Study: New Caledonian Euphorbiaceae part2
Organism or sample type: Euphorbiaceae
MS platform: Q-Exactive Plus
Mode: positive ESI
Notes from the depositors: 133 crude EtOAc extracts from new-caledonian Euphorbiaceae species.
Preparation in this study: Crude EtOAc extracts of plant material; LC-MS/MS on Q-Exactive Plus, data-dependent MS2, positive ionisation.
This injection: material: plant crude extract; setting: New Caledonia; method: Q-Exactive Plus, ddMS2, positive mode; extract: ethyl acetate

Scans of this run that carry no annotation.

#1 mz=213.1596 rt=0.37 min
64.1853|30, 64.1890|58, 78.0015|5, 88.0762|100, 118.4569|7, 213.1587|11

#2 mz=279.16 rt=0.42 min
57.0705|6, 149.0233|100

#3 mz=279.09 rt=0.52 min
57.0705|5, 65.8889|16, 68.0850|4, 81.0567|4, 96.1309|4, 116.9905|4, 149.0233|100, 170.0505|4, 194.0681|4, 219.0561|8, 279.0940|26

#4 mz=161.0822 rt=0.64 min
54.0345|13, 54.0369|5, 54.9466|5, 67.0297|11, 68.0501|33, 69.0451|8, 79.0297|10, 92.0497|8, 93.0451|63, 95.0609|11, 96.0449|13, 102.1005|5, 105.0707|6, 119.0608|12, 120.0558|100, 121.0638|29, 124.0746|6, 134.0714|8, 161.0824|88

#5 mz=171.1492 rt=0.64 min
69.0704|5, 72.0449|67, 83.0860|9, 89.0715|100, 171.1493|73

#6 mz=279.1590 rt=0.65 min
54.9162|3, 63.9225|22, 63.9262|45, 92.9623|4, 135.9334|3, 149.0234|100

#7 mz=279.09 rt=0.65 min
71.0860|4, 81.9433|3, 143.1782|3, 149.0234|100, 279.0928|18

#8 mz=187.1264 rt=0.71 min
63.9212|15, 63.9248|100, 83.0863|13, 88.0221|50, 187.1258|7

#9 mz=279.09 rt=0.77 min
76.1052|4, 104.0600|4, 149.0232|100, 279.0938|22

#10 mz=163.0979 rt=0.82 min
54.0346|100, 55.0379|2, 56.0503|1, 68.0501|2, 72.9379|1, 80.0375|2, 81.0453|88, 82.0486|2, 82.0531|5, 83.0608|2, 93.0453|1, 95.0608|8, 97.0764|3, 98.0717|2, 105.0451|1, 107.0608|2, 108.0560|2, 109.0764|2, 110.0716|2, 112.9672|2, 113.9640|4, 119.0607|1, 120.0562|2, 121.0637|10, 121.0763|4, 122.0483|2, 122.0715|74, 123.0669|1, 123.0801|7, 123.0920|2, 124.0996|1, 135.0665|1, 136.0870|20, 140.0819|5, 146.0713|5, 163.0978|74

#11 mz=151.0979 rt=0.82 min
56.0502|2, 58.0658|2, 59.0611|2, 67.0297|7, 68.0332|4, 68.0501|11, 69.0454|20, 69.9931|2, 70.0658|2, 81.0453|2, 82.0656|5, 83.0609|7, 84.0562|6, 84.0685|1, 85.0766|2, 93.0452|3, 94.0654|2, 95.0609|4, 96.0562|1, 97.0765|4, 107.0607|3, 108.0564|1, 109.0767|15, 110.0717|44, 110.0837|7, 111.0794|99, 112.0828|2, 122.0716|3, 123.0919|3, 124.0871|15, 133.0762|2, 134.0713|9, 135.0919|4, 151.0977|100

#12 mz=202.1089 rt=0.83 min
67.0296|1, 68.0501|2, 69.0453|1, 79.0296|5, 92.0500|2, 93.0451|5, 95.0610|3, 96.0447|1, 107.0607|1, 119.0607|3, 120.0558|16, 121.0639|4, 134.0715|6, 160.0872|1, 161.0822|100, 162.0878|6, 175.0976|4, 179.0928|7, 202.1087|15

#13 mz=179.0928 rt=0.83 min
56.0138|100, 56.0502|2, 68.0501|6, 69.0453|3, 70.0657|2, 83.0611|2, 84.0560|1, 95.0608|25, 96.0560|5, 97.0401|57, 97.0764|6, 98.0717|1, 109.0764|2, 110.0716|13, 111.0794|3, 111.0920|5, 112.0874|4, 120.0560|5, 121.0764|3, 122.0714|3, 124.0873|2, 136.0871|18, 137.0822|87, 137.1056|6, 138.0663|2, 138.0868|2, 138.1024|10, 139.0977|3, 139.1103|2, 140.9872|2, 151.0981|2, 152.0817|3, 157.0061|2, 161.0818|5, 162.1026|6, 179.0928|29

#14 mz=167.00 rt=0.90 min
61.0113|29, 62.0192|6, 62.9906|8, 71.9299|9, 72.9377|8, 78.0139|16, 79.0217|43, 83.9303|3, 88.9530|7, 89.9403|6, 90.9481|11, 95.0494|4, 97.0081|3, 102.9480|3, 114.9865|10, 115.9639|6, 115.9839|6, 116.9093|14, 120.0810|15, 121.1011|3, 123.0056|4, 123.9916|6, 124.9893|7, 125.0822|4, 132.9246|3, 134.9198|73, 134.9558|5, 137.0595|4, 139.0002|18, 141.0160|15, 142.9669|50, 143.9669|14, 149.0233|5, 150.9511|12, 152.9303|20, 157.0109|100

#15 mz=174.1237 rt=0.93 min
55.0187|1, 55.0548|8, 55.9350|1, 58.0656|2, 61.0113|8, 68.9432|2, 71.0495|2, 71.9298|2, 72.0564|1, 72.0814|49, 72.9375|5, 73.0654|12, 79.0213|1, 85.0286|2, 90.9479|3, 97.0764|55, 102.9483|1, 105.9171|1, 111.9840|1, 114.1027|38, 115.0755|19, 115.0868|5, 118.9252|2, 118.9434|1, 130.9659|1, 131.9503|2, 132.1019|2, 132.9581|11, 133.9481|2, 136.8323|1, 136.9349|1, 150.9510|2, 150.9688|5, 157.0971|11, 174.1237|100

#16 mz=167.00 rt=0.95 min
61.0113|27, 62.0190|3, 62.9904|4, 71.9300|9, 72.9376|7, 78.0139|9, 79.0217|33, 79.0548|3, 83.9301|3, 88.9529|8, 89.9401|4, 90.9481|9, 93.0700|3, 97.0079|3, 102.9480|4, 107.0856|4, 109.0652|3, 116.9094|10, 120.0810|9, 121.0650|3, 121.1012|4, 123.0057|4, 125.0596|3, 125.0820|3, 132.9245|3, 134.9198|60, 134.9558|3, 137.9437|3, 139.0002|18, 141.0160|15, 142.9669|43, 143.9669|10, 149.0236|5, 150.9504|5, 152.9302|16, 157.0109|100

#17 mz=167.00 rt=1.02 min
61.0113|26, 62.0191|2, 62.9906|5, 71.9299|6, 72.9376|6, 78.0139|6, 78.9976|3, 79.0217|30, 79.0546|4, 83.9301|3, 88.9531|7, 90.9481|9, 93.0701|4, 97.0079|3, 102.9480|4, 107.0858|4, 114.9866|3, 116.9092|11, 120.0808|6, 121.0650|3, 121.1012|3, 123.0052|4, 125.0598|4, 125.1074|3, 132.9244|3, 134.9198|57, 139.0002|18, 140.0703|2, 141.0160|17, 142.9668|43, 143.9670|13, 149.0234|6, 149.0959|4, 150.9509|4, 152.9302|14, 157.0108|100

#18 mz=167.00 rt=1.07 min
61.0113|23, 65.0677|4, 69.0703|3, 71.9298|5, 72.9376|5, 78.0139|5, 79.0217|29, 79.0546|3, 87.9067|2, 88.9531|8, 90.9480|8, 93.0701|4, 97.0650|2, 102.9480|3, 107.0856|4, 114.9864|2, 115.9641|3, 115.9834|2, 116.9093|7, 120.0809|5, 121.0648|2, 121.1012|4, 123.0057|4, 125.1073|4, 132.9242|2, 134.9198|49, 139.0001|19, 139.0753|3, 141.0159|16, 142.9669|41, 143.9670|10, 145.0392|5, 149.0233|8, 150.9509|3, 152.9303|12, 157.0109|100

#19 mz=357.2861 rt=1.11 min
61.0112|2, 69.0704|1, 79.0214|1, 84.9603|2, 96.0812|10, 113.1081|3, 114.0915|100, 131.1179|36, 162.9744|2, 209.1644|23, 226.1905|10, 227.1751|93, 228.1792|5, 244.2017|50, 245.2055|2, 268.8871|2, 322.2489|12, 339.2757|10, 340.2589|29, 357.2851|45

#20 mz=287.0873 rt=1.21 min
58.0294|2, 65.0869|3, 75.0446|2, 99.0439|2, 124.0395|1, 140.0343|3, 142.0499|2, 152.0341|11, 168.0289|5, 171.0287|100, 172.0319|4, 180.0293|25, 181.0606|10, 184.0604|69, 185.0636|3, 186.0396|10, 198.0390|4, 200.0550|5, 209.0551|5, 212.0552|3, 227.0655|2, 237.0514|1, 241.0822|8

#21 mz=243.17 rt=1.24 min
67.0547|1, 84.9602|4, 85.0653|40, 86.0687|1, 96.0812|1, 113.0600|31, 114.0637|1, 114.0916|100, 115.0950|5, 131.1179|14, 208.1334|3, 243.1702|2

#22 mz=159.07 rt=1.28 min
55.9351|84, 57.0342|15, 69.0341|4, 70.9585|6, 71.9299|2, 72.9377|17, 73.9455|7, 78.9976|11, 81.0338|2, 88.9689|14, 89.9402|7, 90.9481|21, 97.0080|16, 98.9757|2, 99.0445|4, 105.9351|4, 106.9923|41, 107.9508|15, 108.9586|2, 113.9639|11, 114.9718|11, 117.9350|8, 117.9596|4, 121.0078|10, 125.0027|45, 125.9611|9, 128.9509|100, 131.9740|3, 132.9584|12, 135.0230|2, 135.9453|50, 139.0181|9, 146.9613|30, 147.0232|3, 150.9688|8, 153.9558|16

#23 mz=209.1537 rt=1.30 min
55.0549|53, 59.0498|5, 69.0340|6, 69.0704|6, 70.0657|5, 81.0703|9, 83.0496|100, 83.0860|46, 93.0702|9, 95.0495|18, 95.0858|9, 97.0651|9, 97.1016|8, 99.0446|4, 107.0858|28, 109.0650|10, 109.1016|27, 111.0806|11, 121.1013|51, 123.1171|16, 125.0961|20, 133.1014|6, 134.9201|4, 149.1320|10, 151.1117|35, 153.0912|8, 163.1482|10, 167.1429|71, 168.1466|5, 173.1329|5, 185.9277|11, 185.9647|5, 186.9275|4, 191.1427|5, 203.9381|31, 209.1534|13

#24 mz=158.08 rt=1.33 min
55.9351|19, 56.0501|1, 61.0114|2, 69.0341|1, 70.9585|1, 72.9377|3, 73.9453|2, 78.9975|9, 84.0449|100, 85.0482|2, 88.9689|3, 89.9403|2, 90.9481|4, 97.0079|13, 98.0604|4, 106.9923|46, 107.9507|4, 113.9642|1, 114.9716|3, 116.0053|5, 117.9349|2, 125.0026|44, 125.9610|2, 128.9508|22, 130.0498|2, 130.0862|2, 135.9453|12, 140.1065|1, 146.9612|6, 153.9557|3, 158.0811|10

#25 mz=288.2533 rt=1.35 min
62.0607|13, 65.0847|5, 69.0704|8, 84.0811|1, 85.0652|5, 86.0604|1, 102.0916|100, 103.0948|1, 123.1169|4, 128.1071|5, 146.1177|1, 184.1698|4, 202.1800|22, 203.1838|1, 288.2531|37

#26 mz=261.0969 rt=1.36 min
55.0185|2, 63.9909|21, 69.0340|9, 71.0497|1, 81.0340|100, 99.0443|23, 101.0238|2, 109.9632|2, 115.0389|6, 140.9438|1, 141.0546|8, 149.0235|2, 159.0651|8, 182.9021|3, 192.9619|3, 193.9689|2

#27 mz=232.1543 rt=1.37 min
55.0549|5, 69.0704|3, 83.0495|3, 96.0809|4, 97.0654|1, 101.0600|7, 114.0915|100, 115.0758|4, 115.0949|3, 132.1019|18, 174.0677|1, 214.1436|27

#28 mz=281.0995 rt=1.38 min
79.0214|5, 80.0664|5, 90.0658|5, 123.9337|5, 124.1125|8, 172.8737|5, 206.0546|100, 207.0594|6, 234.9512|6, 281.0999|56

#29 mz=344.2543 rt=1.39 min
55.0548|1, 69.0703|1, 79.0215|1, 89.0600|7, 96.0813|6, 101.0600|2, 114.0915|100, 115.0951|3, 131.1178|19, 133.0858|4, 209.1651|1, 214.1442|4, 226.1917|3, 227.1751|35, 228.1591|12, 228.1789|2, 244.2020|10, 326.2438|12, 327.2266|11

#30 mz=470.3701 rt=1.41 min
65.0884|5, 69.0705|2, 96.0812|25, 113.1080|7, 114.0915|100, 115.0951|4, 131.1180|20, 208.1818|1, 209.1647|46, 210.1490|4, 210.1682|2, 226.1915|18, 227.1752|86, 228.1592|15, 228.1787|7, 244.2018|46, 244.2271|1, 245.2040|1, 322.2484|33, 323.2521|2, 339.2761|13, 340.2588|40, 341.2595|4, 357.2857|45, 358.2881|6, 435.3301|5, 436.3285|1, 452.3595|19, 453.3428|24, 454.3429|2, 470.3699|42

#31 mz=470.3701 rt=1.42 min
65.8819|3, 69.0703|2, 96.0811|23, 113.1076|10, 114.0915|100, 115.0951|9, 131.1178|17, 132.1208|1, 208.1794|2, 209.1647|41, 210.1491|3, 210.1682|9, 211.7648|1, 226.1912|18, 227.1752|72, 228.1600|12, 228.1788|16, 229.1621|2, 244.2018|43, 245.2048|10, 322.2485|19, 323.2521|7, 339.2754|10, 340.2570|24, 341.2636|12, 356.6941|1, 357.2408|2, 357.2855|34, 358.2899|14, 393.8693|2, 398.4414|1, 435.3286|3, 452.3607|16, 453.3442|16, 454.3482|11, 470.3697|23

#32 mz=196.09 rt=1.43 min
55.9351|28, 56.9428|4, 58.9956|3, 61.0113|44, 62.0191|16, 71.9298|15, 72.9376|29, 79.0217|26, 85.0287|3, 87.9069|16, 89.9402|4, 90.9481|72, 99.9609|3, 102.9481|6, 105.9173|35, 106.9247|6, 107.0860|2, 108.9585|11, 117.9172|14, 118.9250|100, 120.9584|2, 123.9277|5, 124.9354|11, 133.9484|15, 134.9196|3, 134.9565|7, 135.9277|15, 136.9354|51, 150.9512|5, 151.9589|27, 153.9380|7, 157.0105|4, 165.9382|6, 166.9955|5, 183.9116|3, 185.0057|5

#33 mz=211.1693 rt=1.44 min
55.0548|9, 67.0547|4, 69.0339|3, 69.0703|9, 70.0657|3, 81.0703|10, 83.0860|25, 85.0653|4, 93.0702|15, 95.0497|25, 95.0859|43, 97.0652|4, 97.1013|4, 99.0446|15, 99.0807|100, 107.0859|17, 109.0649|3, 109.1015|55, 111.0807|8, 113.0600|5, 119.0856|12, 121.1016|15, 123.0804|5, 123.1169|8, 127.1113|3, 133.1011|9, 135.1167|26, 137.0959|43, 139.1120|4, 151.1479|3, 155.1063|34, 175.1480|11, 187.9159|16, 193.1588|16, 205.9260|14, 211.1689|29

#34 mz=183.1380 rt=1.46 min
55.0548|4, 67.0547|4, 69.0705|10, 71.0497|3, 79.0546|4, 81.0704|16, 83.0496|18, 85.0652|4, 93.0702|3, 95.0859|10, 97.0652|8, 99.0444|6, 99.0808|21, 102.9483|5, 105.0702|9, 107.0858|41, 109.0650|54, 113.9638|12, 114.9483|5, 119.0857|6, 121.1013|28, 123.0806|6, 123.1169|8, 125.0961|4, 127.0754|100, 128.0788|4, 132.9589|7, 137.0961|6, 137.9641|4, 139.1119|13, 147.1171|8, 154.9465|4, 155.9745|20, 165.1273|22, 177.9563|7, 183.1378|45

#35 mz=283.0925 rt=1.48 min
89.0601|3, 122.0602|1, 138.0551|1, 152.0706|10, 165.0787|3, 166.0500|9, 178.0130|6, 180.0662|1, 181.0374|3, 193.0978|3, 194.0457|1, 196.0603|9, 205.0604|10, 206.0677|10, 208.0608|5, 222.0632|1, 224.0551|15, 234.0640|6, 237.0871|12, 250.0586|1, 251.0658|8, 265.0815|100, 266.0850|7

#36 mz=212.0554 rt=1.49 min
53.0393|4, 73.0653|4, 83.0494|2, 88.0761|3, 95.0496|1, 99.0807|1, 101.0599|2, 109.0288|1, 111.0443|2, 123.0078|13, 127.0390|100, 128.0423|3, 155.0337|5, 166.0500|1, 168.0648|2, 170.0446|5, 180.0289|16, 184.0601|2, 194.0445|8, 212.0551|24

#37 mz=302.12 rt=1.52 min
55.9350|3, 61.0112|4, 62.0191|78, 69.0705|2, 71.9298|4, 85.0288|4, 90.9483|4, 97.0290|2, 114.0915|100, 115.0949|65, 131.1175|3, 134.9201|5, 137.9414|2, 140.0705|5, 150.9510|5, 151.9587|4, 161.9430|9, 178.9459|3, 179.9538|4, 182.0815|11, 203.0580|2, 207.9704|2, 223.9447|18, 228.1781|10

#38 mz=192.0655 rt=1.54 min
55.0184|3, 61.0113|4, 62.0192|1, 120.0446|5, 132.0444|3, 146.0600|60, 147.0634|3, 148.0392|17, 150.9509|3, 156.0443|2, 164.0706|2, 168.9617|1, 174.0549|100, 175.0582|6, 192.0654|17

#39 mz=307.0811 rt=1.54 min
55.0185|4, 59.0594|3, 61.0291|8, 78.9052|3, 121.0284|21, 133.0649|21, 145.0646|5, 147.0441|55, 148.0471|3, 157.0652|6, 161.0596|100, 162.0634|5, 169.0640|4, 171.0802|6, 173.0595|29, 175.0389|7, 177.0542|15, 181.0645|8, 185.0595|14, 187.0388|5, 187.0760|7, 189.0543|83, 191.0336|41, 192.1018|24, 197.0600|8, 199.0756|18, 201.0545|93, 213.0546|21, 215.0697|25, 229.0496|23, 243.0656|22

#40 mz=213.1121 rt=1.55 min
55.9350|4, 69.0703|3, 88.0761|13, 93.0704|9, 95.0496|4, 98.0604|5, 105.0702|7, 107.0859|95, 108.0891|6, 109.0652|5, 109.1013|4, 119.0857|19, 121.1014|45, 123.0806|8, 124.1123|4, 125.0964|4, 127.0393|6, 127.0754|4, 131.0858|17, 133.1012|4, 135.0805|21, 147.0804|25, 149.0962|71, 150.0993|5, 151.0750|9, 153.0551|4, 153.0910|20, 159.0804|9, 165.0909|21, 167.1062|7, 177.0910|68, 178.0943|5, 183.9122|3, 185.0709|27, 195.1015|16, 213.1121|100
